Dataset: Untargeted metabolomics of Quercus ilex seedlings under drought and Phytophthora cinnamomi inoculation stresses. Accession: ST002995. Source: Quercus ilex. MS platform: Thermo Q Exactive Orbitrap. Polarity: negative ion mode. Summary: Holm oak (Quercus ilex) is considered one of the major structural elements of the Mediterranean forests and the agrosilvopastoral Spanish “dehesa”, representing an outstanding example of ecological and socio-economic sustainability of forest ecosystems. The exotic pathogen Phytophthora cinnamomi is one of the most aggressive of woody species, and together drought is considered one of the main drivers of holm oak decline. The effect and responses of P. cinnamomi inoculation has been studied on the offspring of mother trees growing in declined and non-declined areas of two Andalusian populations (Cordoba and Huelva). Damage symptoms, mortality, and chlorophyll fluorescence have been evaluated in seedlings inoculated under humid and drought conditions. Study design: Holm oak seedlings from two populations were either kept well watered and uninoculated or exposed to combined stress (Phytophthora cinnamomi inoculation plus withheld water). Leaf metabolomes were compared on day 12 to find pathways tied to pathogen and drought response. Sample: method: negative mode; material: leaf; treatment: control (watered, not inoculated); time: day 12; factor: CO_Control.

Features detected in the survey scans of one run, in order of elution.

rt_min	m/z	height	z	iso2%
13.32	112.4041	1.2e6	-	-
13.32	119.9465	1.1e6	-	-
13.32	113.5530	1.0e6	-	-
13.32	328.9113	1.0e6	-	-
13.32	157.8625	9.7e5	-	-
13.32	291.7857	8.8e5	-	-
13.33	275.8238	9.5e6	-	-
13.33	201.8018	8.2e6	-	-
13.33	230.9343	5.4e6	-	-
13.33	193.8153	3.9e6	-	-
13.33	246.9503	3.6e6	-	-
13.33	162.8388	2.9e6	-	-
13.33	160.8416	2.7e6	-	-
13.33	244.9403	2.7e6	-	-
13.33	181.9470	2.3e6	-	-
13.33	156.9250	2.1e6	-	-
13.33	208.9524	1.6e6	-	-
13.33	207.8366	1.6e6	-	-
13.33	205.8394	1.5e6	-	-
13.33	268.8698	1.0e6	-	-
13.33	230.9045	1.0e6	-	-
13.33	181.9172	1.0e6	-	-
13.33	224.8267	1.0e6	-	-
13.33	79.9571	9.4e5	-	-
13.33	232.8332	8.5e5	-	-
13.33	108.9965	8.5e5	-	-
13.33	125.0007	7.0e6	-	-
13.33	154.9281	6.5e6	-	-
13.33	277.8209	3.2e6	-	-
13.33	132.9462	2.6e6	-	-
13.33	175.9811	1.2e6	-	-
13.33	126.9528	1.1e6	-	-
13.33	92.9279	1.1e6	-	-
13.33	222.8295	9.2e5	-	-
13.34	112.4213	1.4e6	-	-
13.34	287.0380	1.1e6	-	-
13.34	167.8365	9.5e5	-	-
13.34	123.0120	9.3e5	-	-
13.34	134.9432	9.2e5	-	-
13.34	293.0488	2.6e6	-	-
13.34	305.0486	1.4e6	-	-
13.34	330.9209	1.2e6	-	-
13.34	274.8869	1.0e6	-	-
13.35	384.9349	2.4e6	-	-
13.35	382.9393	1.8e6	-	-
13.35	113.5572	1.5e6	-	-
13.35	425.9087	1.3e6	-	-
13.35	289.9340	8.9e5	-	-
13.36	91.0036	3.0e6	-	-
13.36	173.0453	1.5e6	-	-
13.37	278.8986	3.2e6	-	-
13.37	336.8870	2.8e6	-	-
13.37	330.8700	1.6e6	-	-
13.37	178.9777	1.5e6	-	-
13.37	248.9092	1.4e6	-	-
13.37	212.9385	1.3e6	-	-
13.37	434.8640	1.2e6	-	-
13.37	398.8574	9.4e5	-	-
13.37	314.9051	6.9e6	-	-
13.37	100.9335	6.8e6	-	-
13.37	198.9178	3.3e6	-	-
13.37	284.9157	2.7e6	-	-
13.37	232.9021	9.6e5	-	-
13.37	184.9436	8.6e5	-	-
13.38	89.0243	1.4e6	-	-
13.39	110.9852	1.3e6	-	-
13.40	250.9439	9.2e5	-	-
13.40	132.8678	1.2e6	-	-
13.41	221.9466	6.8e6	-	-
13.41	270.8891	9.4e5	-	-
13.42	113.9887	8.1e6	-	-
13.42	161.0454	4.9e6	-	-
13.42	101.0243	1.6e6	-	-
13.44	100.9335	3.8e6	-	-
13.44	412.8822	2.0e6	-	-
13.44	98.9737	1.7e6	-	-
13.44	227.9126	1.5e6	-	-
13.45	113.9887	7.1e6	-	-
13.45	96.9603	4.3e6	-	-
13.46	465.7939	1.1e6	-	-
13.46	100.9335	3.0e6	-	-
13.46	367.8164	9.1e5	-	-
13.47	315.8449	2.0e6	-	-
13.48	96.9601	5.7e6	-	-
13.48	89.0243	1.9e6	-	-
13.48	358.8194	1.1e6	-	-
13.50	247.8577	5.5e6	1	2
13.50	100.9335	2.8e6	-	-
13.51	345.8345	2.2e6	-	-
13.51	292.9233	3.6e6	-	-
13.51	109.0293	1.7e6	1	-
13.51	391.8401	1.1e6	-	-
13.54	112.9821	1.7e6	-	-
13.55	89.0243	1.7e6	-	-
13.55	112.9818	2.0e6	-	-
13.56	293.8634	3.5e6	1	4
13.56	443.8119	1.8e6	-	-
13.56	239.0771	1.1e6	-	-
13.60	256.8736	8.8e5	-	-
13.63	89.0243	1.7e6	-	-
